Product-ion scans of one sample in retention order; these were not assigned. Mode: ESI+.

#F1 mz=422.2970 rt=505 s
155.182 (11), 162.904 (9), 175.149 (6), 191.021 (9), 222.906 (11), 242.853 (6), 256.064 (9), 261.131 (9), 283.168 (9), 326.668 (6), 338.857 (3), 393.219 (3), 407.816 (8), 419.786 (11), 420.313 (5), 420.784 (9), 422.293 (100)

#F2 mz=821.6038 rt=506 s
117.092 (1), 291.270 (1), 327.103 (1), 378.134 (1), 400.850 (1), 551.513 (1), 594.031 (1), 638.781 (1), 643.455 (1), 689.529 (1), 741.639 (1), 777.423 (1), 795.448 (1), 810.229 (1), 817.399 (1), 818.555 (1), 819.581 (2), 821.596 (100)

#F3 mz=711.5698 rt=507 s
89.060 (7), 101.092 (7), 117.094 (8), 133.085 (11), 171.139 (7), 177.115 (30), 183.210 (7), 195.125 (6), 221.136 (17), 341.331 (16), 342.348 (8), 385.361 (14), 459.279 (15), 596.789 (6), 623.497 (10), 645.493 (7), 647.003 (6), 711.560 (100)

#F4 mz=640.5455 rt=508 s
113.119 (2), 117.089 (2), 131.072 (2), 133.087 (9), 141.162 (2), 177.113 (8), 221.137 (2), 253.296 (2), 262.250 (2), 371.225 (2), 377.222 (1), 461.294 (2), 557.426 (2), 623.505 (32), 624.511 (12), 625.511 (2), 638.931 (2), 640.537 (100)

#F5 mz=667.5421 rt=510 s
89.058 (11), 133.086 (34), 177.111 (31), 178.114 (12), 251.039 (11), 283.264 (9), 341.340 (24), 386.382 (17), 415.258 (15), 466.219 (10), 601.457 (18), 602.476 (12), 623.512 (12), 648.755 (9), 664.477 (10), 664.539 (10), 665.511 (11), 667.533 (100)

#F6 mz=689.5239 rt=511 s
243.072 (2), 310.959 (2), 331.153 (2), 386.989 (2), 535.326 (2), 591.668 (2), 604.696 (1), 639.719 (1), 648.401 (1), 654.363 (1), 667.370 (1), 670.678 (1), 686.375 (1), 686.792 (3), 687.168 (3), 687.492 (7), 687.804 (2), 689.519 (100)

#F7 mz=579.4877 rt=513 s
117.090 (50), 133.085 (51), 174.154 (47), 221.142 (55), 233.025 (61), 272.193 (59), 278.872 (42), 342.837 (64), 382.857 (50), 463.836 (41), 513.417 (84), 534.815 (61), 562.333 (45), 575.883 (42), 576.376 (58), 577.508 (39), 577.534 (63), 579.488 (100)

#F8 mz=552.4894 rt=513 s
87.045 (4), 89.073 (5), 117.091 (8), 133.089 (21), 141.168 (6), 177.114 (6), 208.914 (4), 283.178 (15), 297.325 (4), 300.889 (4), 342.364 (4), 386.370 (7), 535.455 (100), 536.454 (28), 537.446 (4)

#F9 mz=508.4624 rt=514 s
133.085 (14), 239.148 (10), 491.429 (100), 492.440 (27), 493.431 (7), 508.455 (17)

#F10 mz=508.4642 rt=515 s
133.087 (63), 133.126 (23), 171.117 (24), 221.746 (6), 244.979 (14), 263.180 (13), 309.224 (28), 324.852 (12), 358.941 (27), 385.369 (25), 395.236 (19), 398.805 (26), 446.709 (7), 460.817 (18), 491.429 (100), 492.438 (48), 501.208 (6), 508.458 (69)

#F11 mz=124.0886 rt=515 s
123.088 (11), 124.088 (100), 124.576 (1)

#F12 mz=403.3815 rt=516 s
89.059 (11), 151.099 (100), 279.083 (25), 294.942 (18), 338.870 (32), 401.205 (16), 403.378 (32)

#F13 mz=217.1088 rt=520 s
80.949 (82), 148.936 (100), 177.131 (90), 200.925 (63), 201.762 (9), 203.805 (9)

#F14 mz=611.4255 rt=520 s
115.079 (2), 115.116 (5), 173.151 (5), 175.100 (3), 191.175 (3), 211.204 (2), 231.197 (2), 243.174 (2), 311.219 (2), 388.892 (2), 405.327 (3), 441.291 (2), 447.287 (2), 559.378 (3), 562.396 (2), 580.347 (2), 609.448 (4), 611.421 (100)

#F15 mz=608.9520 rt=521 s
101.098 (60), 115.114 (100), 213.108 (66), 220.064 (56), 296.173 (39), 299.057 (40), 307.248 (47), 321.162 (51), 331.216 (37), 336.695 (40), 371.239 (51), 419.298 (65), 488.324 (47), 491.482 (44), 590.564 (54), 600.442 (38), 604.421 (40), 605.419 (39)

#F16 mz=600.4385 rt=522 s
115.073 (26), 115.111 (45), 117.094 (74), 173.155 (100), 173.180 (25), 174.158 (27), 175.134 (41), 185.132 (35), 191.165 (30), 214.156 (53), 233.177 (55), 356.167 (25), 444.991 (26), 445.312 (25), 460.767 (23), 492.792 (26), 494.311 (27), 505.294 (35)

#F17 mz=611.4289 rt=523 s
115.113 (5), 153.095 (3), 158.966 (6), 249.193 (3), 327.210 (3), 371.217 (3), 405.338 (4), 443.305 (4), 463.716 (3), 470.821 (3), 546.750 (4), 554.408 (4), 593.727 (3), 605.198 (3), 608.969 (4), 609.368 (3), 609.424 (3), 611.424 (100)

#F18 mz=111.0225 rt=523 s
92.952 (100)

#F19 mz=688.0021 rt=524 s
121.105 (35), 157.125 (100), 158.124 (32), 206.140 (32), 209.121 (41), 210.194 (36), 233.176 (36), 240.093 (37), 347.181 (40), 391.324 (36), 547.673 (49), 632.831 (36), 669.444 (37), 679.525 (31), 685.275 (45), 685.458 (68), 686.474 (42), 687.994 (69)

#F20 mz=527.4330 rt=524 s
101.052 (5), 188.905 (3), 190.902 (11), 208.912 (6), 300.928 (1), 327.259 (3), 344.809 (1), 379.850 (3), 442.288 (4), 457.195 (4), 482.725 (3), 488.810 (3), 508.769 (3), 510.746 (3), 525.022 (1), 525.430 (6), 527.430 (100)

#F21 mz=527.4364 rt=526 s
190.905 (100), 240.230 (71), 241.236 (85), 271.222 (48), 320.865 (46), 331.020 (49), 338.871 (35), 387.368 (57), 396.322 (44), 414.785 (82), 418.816 (24), 445.778 (34), 460.876 (34), 481.753 (52), 488.962 (52), 525.289 (70), 525.340 (47), 525.402 (37)

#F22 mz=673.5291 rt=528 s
117.092 (6), 193.141 (3), 198.841 (4), 227.194 (4), 240.124 (5), 250.853 (4), 305.252 (4), 336.979 (4), 343.972 (5), 361.190 (4), 365.280 (4), 482.796 (6), 505.716 (4), 562.033 (4), 584.676 (5), 623.453 (5), 671.504 (10), 673.526 (100)

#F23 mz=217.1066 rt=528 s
200.919 (10), 217.106 (100)

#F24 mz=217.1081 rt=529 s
163.096 (100), 200.935 (83), 200.972 (61)

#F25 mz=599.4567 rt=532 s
184.942 (7), 208.099 (9), 258.822 (7), 299.285 (8), 322.873 (2), 332.206 (8), 347.167 (4), 384.779 (7), 418.811 (6), 444.771 (9), 455.700 (9), 499.370 (10), 567.427 (9), 579.473 (2), 582.031 (10), 596.405 (10), 597.903 (9), 599.449 (100)

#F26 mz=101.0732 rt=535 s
83.632 (3), 99.135 (10), 101.072 (100)

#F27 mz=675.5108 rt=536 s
284.807 (8), 286.091 (9), 291.212 (10), 436.178 (13), 456.793 (11), 460.810 (8), 520.321 (11), 554.368 (8), 580.719 (10), 601.470 (37), 602.454 (12), 602.483 (13), 643.476 (97), 644.479 (60), 671.531 (8), 672.499 (16), 673.521 (35), 675.505 (100)

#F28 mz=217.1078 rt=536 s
80.951 (100), 90.977 (50), 198.989 (59), 200.924 (41)

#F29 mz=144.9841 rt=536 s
103.948 (20), 121.966 (100), 122.971 (20), 131.960 (14), 144.980 (54)

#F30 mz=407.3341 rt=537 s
90.978 (100), 235.981 (53), 240.877 (55), 249.139 (44), 334.246 (53), 341.088 (45), 369.167 (85), 405.242 (67)

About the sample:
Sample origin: Homo sapiens
Instrument: maXis
Extract: ethanol-water 1:1
Material: facial skin swab
Method: C18 reverse phase, ESI positive, maXis
Clinical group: healthy
Title: Shiseido skin samples
